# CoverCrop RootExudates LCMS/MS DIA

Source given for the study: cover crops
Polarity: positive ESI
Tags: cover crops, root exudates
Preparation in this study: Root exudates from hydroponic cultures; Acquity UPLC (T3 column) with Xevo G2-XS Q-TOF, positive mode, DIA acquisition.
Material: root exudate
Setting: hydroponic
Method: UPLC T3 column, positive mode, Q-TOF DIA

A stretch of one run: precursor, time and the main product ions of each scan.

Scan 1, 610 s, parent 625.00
strong (>30%): 98.9618 201.0473 279.0940 365.1452 371.1635 375.2504 419.2771 561.3965 605.4231
medium (5-30%): 84.9603 100.0764 100.9572 124.9647 133.0854 242.2485 301.0760 319.2238 341.2656 372.1668 376.2530 429.3192 463.3025 473.3444 507.3300 517.3713 527.2619 606.4271 615.3144

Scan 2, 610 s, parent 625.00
strong (>30%): 98.9617 201.0475 279.0941 365.1465 371.1634 375.2507 419.2771 561.3978 605.4243
medium (5-30%): 84.9598 100.0760 100.9578 124.0870 124.9654 242.2491 301.0754 319.2234 341.2673 372.1672 376.2544 463.3042 473.3447 507.3285 517.3711 527.2624 606.4273 609.3621 615.3142

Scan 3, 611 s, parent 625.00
strong (>30%): 98.9617 201.0469 279.0937 365.1461 371.1627 375.2506 419.2769 517.3705 561.3986 605.4233
medium (5-30%): 84.9596 100.0761 100.9574 133.0862 242.2495 301.0760 319.2227 327.0786 341.2657 372.1668 420.2815 463.3022 473.3459 507.3298 527.2622 606.4283 609.3624 615.3143

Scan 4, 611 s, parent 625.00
strong (>30%): 98.9618 201.0469 279.0938 365.1463 371.1628 375.2502 419.2766 517.3699 561.3965 605.4215
medium (5-30%): 84.9600 100.0761 100.9573 124.0864 133.0870 301.0759 319.2224 327.0787 341.2675 355.2816 372.1668 420.2794 463.3030 473.3444 507.3278 527.2606 606.4265 615.3146

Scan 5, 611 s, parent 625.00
strong (>30%): 98.9617 201.0467 279.0940 365.1456 371.1630 375.2504 419.2771 517.3707 561.3978 605.4237
medium (5-30%): 84.9604 100.0756 100.9577 124.0877 133.0870 301.0754 319.2248 327.0787 341.2672 355.2815 372.1652 420.2808 463.3022 473.3442 507.3287 527.2629 551.3566 615.3134

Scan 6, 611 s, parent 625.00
strong (>30%): 98.9619 201.0468 279.0935 371.1632 419.2765 527.2627 561.3962 605.4227
medium (5-30%): 84.9598 100.0759 100.9572 124.0864 133.0873 301.0758 319.2231 327.0788 355.2810 365.1459 372.1673 375.2509 420.2809 443.2400 463.3029 473.3457 507.3290 517.3718 551.3547 615.3131

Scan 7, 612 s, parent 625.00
strong (>30%): 98.9617 201.0465 279.0935 371.1635 419.2773 463.3027 527.2625 605.4234
medium (5-30%): 84.9598 100.0765 100.9576 124.0869 124.9648 133.0863 301.0753 319.2245 355.2823 365.1458 372.1678 375.2521 420.2809 443.2409 507.3292 517.3712 551.3578 561.3975 606.4285 615.3137

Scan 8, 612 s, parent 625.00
strong (>30%): 98.9616 201.0469 279.0937 371.1641 419.2766 463.3027 527.2620 561.3976 605.4243
medium (5-30%): 84.9597 100.0760 100.9573 124.0867 133.0855 187.1126 301.0757 319.2239 355.2815 365.1459 372.1665 375.2499 420.2816 429.3181 507.3292 517.3711 551.3544 595.3822 615.3143

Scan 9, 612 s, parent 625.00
strong (>30%): 98.9621 201.0464 279.0938 371.1643 419.2767 463.3027 527.2619
medium (5-30%): 84.9604 100.0764 100.9572 124.0873 133.0860 187.1127 301.0756 319.2224 355.2837 365.1461 375.2516 420.2803 429.3179 464.3061 507.3278 517.3708 551.3563 561.3994 595.3821 605.4240 615.3151

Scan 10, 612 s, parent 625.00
strong (>30%): 98.9618 201.0471 279.0939 371.1648 419.2769 463.3026 527.2628 605.4232
medium (5-30%): 84.9598 100.0763 100.9571 124.0871 124.9654 133.0865 187.1133 301.0769 319.2231 365.1450 375.2514 420.2810 429.3187 464.3061 507.3286 517.3722 551.3547 561.3988 595.3820 615.3147

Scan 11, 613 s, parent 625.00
strong (>30%): 98.9621 201.0471 279.0938 371.1666 419.2774 463.3033 507.3291 605.4236
medium (5-30%): 84.9594 100.0759 100.9576 124.0876 133.0856 187.1120 301.0764 319.2240 365.1457 375.2521 397.2204 420.2809 429.3216 464.3071 517.3733 527.2618 551.3570 561.3983 595.3823 615.3159

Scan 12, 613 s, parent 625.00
strong (>30%): 98.9617 201.0466 279.0938 371.1659 419.2768 463.3023 507.3284
medium (5-30%): 84.9602 100.0762 100.9574 124.0877 124.9642 133.0853 187.1112 301.0760 319.2222 375.2508 390.2984 420.2805 464.3065 467.2047 508.3354 527.2625 551.3535 561.3972 595.3817 605.4235 615.3137

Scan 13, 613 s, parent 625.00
strong (>30%): 98.9617 201.0471 279.0943 419.2772 463.3032 507.3294
medium (5-30%): 84.9599 100.0762 100.9573 124.0874 133.0865 301.0757 319.2235 321.2362 371.1651 371.1795 390.2988 420.2812 429.3175 464.3061 467.2064 508.3343 527.2623 551.3547 561.3964 595.3807 605.4242 615.3139

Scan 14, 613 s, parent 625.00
strong (>30%): 419.2764 463.3026 507.3288
medium (5-30%): 84.9601 98.9619 100.0761 100.9574 124.0867 124.9651 201.0466 279.0934 301.0756 319.2244 371.1642 388.3939 390.2975 420.2797 429.3176 464.3069 467.2047 473.3435 508.3322 527.2614 551.3543 561.3967 595.3796 605.4232 615.3144

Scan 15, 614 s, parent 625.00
strong (>30%): 279.0949 419.2771 463.3028 467.2051 507.3292
medium (5-30%): 69.9947 84.9606 98.9616 100.0758 100.9570 124.0881 124.9652 133.0870 201.0472 301.0759 319.2234 371.1641 388.3934 390.2985 429.3179 464.3060 473.3454 508.3323 527.2607 551.3538 595.3817 605.4232 615.3134

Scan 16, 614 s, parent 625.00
strong (>30%): 463.3028 467.2054 507.3293 551.3549
medium (5-30%): 84.9602 98.9615 100.0763 100.9574 124.9645 133.0866 201.0472 279.0937 301.0756 319.2225 371.1651 388.3948 390.2976 419.2762 429.3190 464.3056 468.2079 473.3454 508.3322 527.2621 552.3578 595.3806 605.4230 615.3134

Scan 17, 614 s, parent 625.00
strong (>30%): 279.0942 463.3028 467.2053 507.3293 551.3557
medium (5-30%): 69.9944 84.9598 98.9618 100.0759 100.9574 133.0868 201.0465 301.0762 319.2240 371.1643 388.3944 390.2975 419.2764 429.3189 464.3072 468.2079 473.3445 508.3335 527.2636 552.3599 595.3819 605.4238 615.3163

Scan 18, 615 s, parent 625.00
strong (>30%): 463.3033 467.2052 507.3291 551.3560
medium (5-30%): 84.9603 98.9620 100.0762 100.9574 133.0872 201.0468 279.0937 301.0763 319.2244 371.1638 388.3939 390.2972 419.2759 429.3180 461.1878 464.3065 468.2086 473.3457 508.3333 517.3730 527.2622 552.3587 595.3807 615.3140

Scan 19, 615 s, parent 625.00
strong (>30%): 463.3029 467.2054 507.3292 551.3554 595.3810
medium (5-30%): 84.9603 98.9620 100.0760 100.9573 124.0871 133.0862 201.0468 279.0941 301.0755 319.2243 355.2815 371.1643 388.3938 390.2979 419.2765 461.1878 464.3068 468.2080 473.3433 508.3321 517.3713 552.3586 596.3864

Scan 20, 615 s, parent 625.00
strong (>30%): 463.3024 467.2050 507.3291 551.3553 595.3814
medium (5-30%): 84.9598 98.9617 100.0761 100.9570 133.0865 201.0467 279.0940 301.0756 319.2239 355.0793 355.2829 371.1646 390.2985 419.2772 461.1883 464.3058 468.2082 473.3461 483.1778 508.3329 517.3720 552.3593 596.3851

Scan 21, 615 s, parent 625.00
strong (>30%): 463.3024 467.2048 507.3285 551.3551 595.3807
medium (5-30%): 84.9603 98.9617 100.0764 100.9575 124.0874 133.0867 186.1857 201.0467 279.0930 301.0753 319.2227 355.0791 390.2968 419.2759 461.1877 464.3056 468.2086 483.1787 495.2924 508.3330 517.3719 552.3580 596.3862

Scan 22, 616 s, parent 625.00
strong (>30%): 467.2054 507.3292 551.3558 595.3812
medium (5-30%): 84.9599 98.9619 100.0761 133.0858 186.1860 201.0472 279.0934 301.0757 319.2243 327.2321 355.0802 371.1643 419.2780 461.1878 463.3018 468.2086 469.2065 473.3454 483.1808 495.2935 508.3324 517.3698 552.3589 596.3850

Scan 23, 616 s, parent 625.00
strong (>30%): 467.2050 507.3287 551.3556 595.3815
medium (5-30%): 84.9599 98.9617 100.0763 100.9572 133.0864 201.0468 279.0937 291.2331 301.0756 319.2234 327.2305 355.0806 371.1637 461.1883 463.3022 468.2085 482.3135 483.1791 495.2955 504.3251 508.3330 517.3733 552.3591 596.3860

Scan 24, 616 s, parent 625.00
strong (>30%): 467.2050 507.3289 551.3552 595.3813
medium (5-30%): 84.9602 98.9615 100.0757 133.0859 201.0468 279.0937 291.2316 301.0773 319.2222 327.2301 355.0799 371.1644 461.1892 463.3018 468.2084 469.2061 482.3118 483.1788 504.3262 508.3309 517.3714 552.3578 561.3981 596.3856

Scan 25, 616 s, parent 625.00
strong (>30%): 467.2048 507.3282 551.3550 595.3809
medium (5-30%): 84.9598 98.9619 100.0764 133.0859 201.0468 279.0941 291.2326 301.0757 319.2240 327.2296 355.0797 371.1641 415.4060 461.1880 463.3004 468.2076 469.2068 482.3129 483.1789 504.3254 508.3319 526.3386 552.3591 596.3834

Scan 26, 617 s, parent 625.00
strong (>30%): 467.2045 551.3549 595.3810
medium (5-30%): 84.9596 98.9615 100.0762 133.0860 201.0469 279.0936 291.2325 301.0756 319.2224 327.2296 355.0793 371.1628 415.4048 461.1880 463.2986 468.2076 469.2029 482.3141 483.1792 504.3251 507.3281 508.3317 526.3401 552.3580 596.3854

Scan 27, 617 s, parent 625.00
strong (>30%): 467.2051 551.3549 595.3813
medium (5-30%): 84.9598 98.9618 100.0764 133.0867 177.1125 201.0465 279.0941 291.2330 301.0755 319.2235 355.0800 365.1468 371.1629 415.4049 461.1880 463.3018 468.2088 482.3141 483.1803 504.3280 507.3278 526.3397 548.3527 552.3585 596.3852

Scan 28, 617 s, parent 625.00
strong (>30%): 467.2045 551.3539 595.3809
medium (5-30%): 84.9602 98.9615 100.0756 133.0859 201.0468 279.0939 291.2312 301.0760 319.2235 355.0796 365.1458 371.1628 415.4043 461.1871 463.3038 468.2075 482.3129 483.1778 504.3264 507.3250 526.3369 527.2622 548.3522 552.3581 596.3834

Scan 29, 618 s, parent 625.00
strong (>30%): 371.1631 467.2048 551.3546 595.3809
medium (5-30%): 84.9597 98.9620 100.0763 100.9575 133.0869 201.0468 279.0938 291.2302 301.0753 319.2250 355.0802 365.1465 461.1891 468.2092 482.3131 483.1799 504.3263 504.8275 507.3257 526.3383 548.3533 552.3582 596.3840 605.4236

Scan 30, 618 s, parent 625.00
strong (>30%): 371.1626 467.2044 551.3525 595.3809
medium (5-30%): 84.9603 98.9616 100.0761 100.9568 133.0869 201.0465 279.0944 291.2311 301.0755 319.2248 340.3936 355.0794 365.1463 461.1892 468.2086 482.3127 482.8168 504.3250 507.3266 526.3388 548.3540 570.3641 596.3859 605.4268

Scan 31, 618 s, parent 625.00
strong (>30%): 201.0468 279.0939 340.3945 371.1631 467.2047 551.3510 595.3809
medium (5-30%): 84.9599 98.9621 100.0762 133.0863 291.2314 301.0767 319.2235 355.0797 365.1453 372.1656 460.2988 463.2813 468.2080 482.3130 504.3251 504.8277 507.3272 526.3394 548.3542 570.3651 596.3840

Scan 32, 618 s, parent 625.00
strong (>30%): 98.9617 201.0466 279.0934 340.3940 365.1459 371.1626 467.2046 504.3274 551.3507 595.3802
medium (5-30%): 84.9596 100.0758 133.0864 301.0759 319.2229 372.1668 460.2995 463.2774 468.2080 482.3121 485.2891 504.8288 507.3039 507.3274 526.3416 548.3511 570.3657 596.3860

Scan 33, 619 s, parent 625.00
strong (>30%): 98.9614 201.0462 279.0937 340.3937 365.1453 371.1624 467.2043 595.3773
medium (5-30%): 84.9603 100.0762 133.0862 301.0748 319.2235 341.3970 361.2695 372.1649 441.2640 460.3008 463.2795 482.3120 482.8161 485.2882 504.3253 507.3055 526.3386 526.8413 548.3514 551.3517

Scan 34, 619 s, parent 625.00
strong (>30%): 98.9619 201.0465 279.0933 340.3942 365.1457 371.1631 467.2055 551.3448 595.3798
medium (5-30%): 84.9599 100.0756 133.0864 301.0759 319.2230 341.3977 355.2809 361.2721 372.1674 438.2868 460.2994 463.2792 482.3126 482.8159 485.2904 504.3262 507.3032 526.3394 548.3519

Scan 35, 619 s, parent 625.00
strong (>30%): 98.9618 201.0472 279.0941 340.3940 365.1451 371.1628 467.2043
medium (5-30%): 84.9600 100.0759 133.0869 301.0753 341.3979 355.2791 361.2715 372.1663 438.2867 460.2995 463.2792 482.3137 482.8137 485.2904 504.3256 507.3113 526.3390 529.3159 548.3505 551.3423 595.3774

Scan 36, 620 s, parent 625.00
strong (>30%): 98.9616 279.0943 340.3939 361.2711 365.1458 371.1629
medium (5-30%): 84.9596 100.0755 133.0859 201.0467 301.0761 341.3967 355.2814 372.1661 438.2869 460.2976 463.2784 467.2046 482.3127 485.2903 504.3263 507.3082 526.3381 529.3147 548.3531 551.3443 570.3651 595.3751

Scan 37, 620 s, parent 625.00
strong (>30%): 98.9618 201.0469 279.0941 340.3943 355.2815 361.2710 365.1458 371.1632 438.2873
medium (5-30%): 84.9599 100.0763 133.0865 301.0757 341.2656 341.3969 372.1668 376.3178 460.3008 467.2057 482.3127 485.2909 487.2331 495.2925 504.3267 507.3050 526.3392 548.3510 595.3820

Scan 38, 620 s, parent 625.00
strong (>30%): 98.9621 279.0936 340.3940 355.2821 361.2715 365.1463 371.1630 438.2860
medium (5-30%): 84.9601 100.0759 201.0463 319.2219 341.2666 341.3986 372.1666 376.3181 385.2920 438.7883 460.2998 482.3125 485.2911 487.2309 495.2923 504.3272 526.3382 529.3161 548.3525 595.3754

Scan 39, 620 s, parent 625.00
strong (>30%): 98.9615 201.0464 279.0934 340.3938 341.2664 355.2815 361.2715 365.1452 371.1629 376.3187 438.2864
medium (5-30%): 84.9601 100.0756 100.9575 124.0880 301.0754 372.1665 385.2921 438.7893 460.2988 479.2615 482.3140 487.2322 495.2941 504.3262 526.3384 548.3514 595.3782

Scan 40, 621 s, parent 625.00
strong (>30%): 98.9614 201.0465 279.0945 340.3939 341.2664 355.2823 361.2712 365.1453 371.1629 376.3193 385.2929 438.2875 479.2622 487.2322
medium (5-30%): 84.9602 100.0765 301.0764 311.2547 319.2243 372.1667 438.7880 460.3000 463.3008 482.3110 504.3243 507.3175 526.3388 548.3523

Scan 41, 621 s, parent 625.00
strong (>30%): 84.9597 98.9615 100.0764 201.0462 279.0935 340.3943 341.2664 355.2815 361.2715 365.1456 371.1630 376.3185 385.2928 438.2871 438.7893 460.2997 479.2629 487.2312
medium (5-30%): 100.9574 301.0756 311.2534 319.2249 399.2740 399.3090 463.3011 465.2990 482.3125 551.3431

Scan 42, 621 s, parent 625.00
strong (>30%): 84.9601 98.9617 201.0467 279.0939 340.3932 341.2660 355.2827 361.2715 365.1458 371.1621 376.3180 385.2920 438.2868 438.7882 460.2997 479.2622 487.2318
medium (5-30%): 100.0759 100.9573 301.0757 311.2544 318.1632 319.2227 399.2731 399.3071 443.3323 460.8009 480.2656

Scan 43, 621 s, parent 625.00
strong (>30%): 98.9618 201.0467 279.0941 340.3938 341.2664 355.2818 361.2713 371.1631 376.3187 385.2926 399.2711 438.2865 438.7883 460.3008 479.2628 487.2318
medium (5-30%): 84.9598 100.0763 100.9574 301.0757 311.2547 318.1625 319.2247 365.1457 443.3322 480.2667 507.3269 551.3494

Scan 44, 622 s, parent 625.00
strong (>30%): 98.9618 201.0464 279.0934 341.2660 355.2822 361.2710 371.1624 385.2921 399.2732 438.2864 438.7885 479.2625 487.2313
medium (5-30%): 84.9598 100.0762 100.9575 301.0757 311.2529 318.1624 319.2239 340.3934 365.1468 376.3178 443.3355 460.2993 480.2650 507.3275 551.3539

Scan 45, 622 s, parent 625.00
strong (>30%): 98.9617 201.0470 279.0941 341.2667 355.2812 361.2711 371.1629 385.2922 399.2752 438.2877 438.7896 479.2626 487.2316
medium (5-30%): 84.9599 100.0760 100.9575 156.0555 301.0756 311.2539 318.1627 319.2242 340.3942 376.3177 386.2964 443.3351 460.2994 480.2668 551.3549

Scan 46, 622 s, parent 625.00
strong (>30%): 98.9618 201.0467 279.0934 371.1628 385.2925 399.2739 438.2867 438.7881 479.2628 487.2310
medium (5-30%): 84.9599 100.0760 100.9573 124.9647 301.0745 318.1618 319.2255 340.3942 341.2658 355.2819 361.2715 386.2955 399.3095 443.3337 460.3005 460.8007 480.2658 551.3552

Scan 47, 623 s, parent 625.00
strong (>30%): 98.9620 201.0465 279.0941 385.2924 399.2754 438.2867 479.2632 487.2318
medium (5-30%): 84.9599 100.0762 100.9573 301.0758 318.1626 340.3938 341.2660 355.2832 361.2713 371.1625 386.2969 399.3113 438.7885 439.2901 443.3336 460.3012 480.2679 487.3614 551.3547 595.3799

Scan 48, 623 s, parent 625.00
strong (>30%): 98.9620 279.0942 385.2927 438.2878 438.7886 479.2625 487.2305
medium (5-30%): 84.9598 100.0761 100.9573 186.1858 201.0470 301.0758 318.1625 340.3959 341.2663 355.2817 361.2713 371.1632 376.3186 386.2952 399.2744 399.3076 429.3186 443.3333 460.3002 480.2656 595.3815

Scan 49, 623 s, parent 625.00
strong (>30%): 98.9616 186.1855 201.0466 279.0935 355.2826 385.2924 429.3193 438.2872 438.7887 479.2628 487.2310
medium (5-30%): 84.9601 100.0759 100.9574 268.2637 301.0756 341.2673 361.2710 371.1637 376.3195 386.2961 399.2717 399.3091 443.3010 460.2991 487.3620 551.3564 595.3812

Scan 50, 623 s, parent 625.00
strong (>30%): 98.9615 186.1858 201.0465 279.0945 355.2816 385.2923 429.3181 438.2864 438.7883 443.3020 487.2310
medium (5-30%): 84.9597 100.0763 100.9573 268.2644 301.0764 341.2661 361.2720 371.1630 376.3183 386.2958 399.3064 430.3221 443.3380 460.2999 479.2622 487.3587 495.2941

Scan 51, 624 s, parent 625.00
strong (>30%): 98.9618 186.1855 201.0464 279.0939 355.2828 385.2928 429.3193 438.2872 438.7888 443.3018 487.2324
medium (5-30%): 84.9604 100.0766 124.9655 268.2648 301.0770 311.2524 341.2669 361.2722 371.1636 376.3192 386.2963 399.3083 430.3235 443.3409 479.2628 487.3593 495.2955
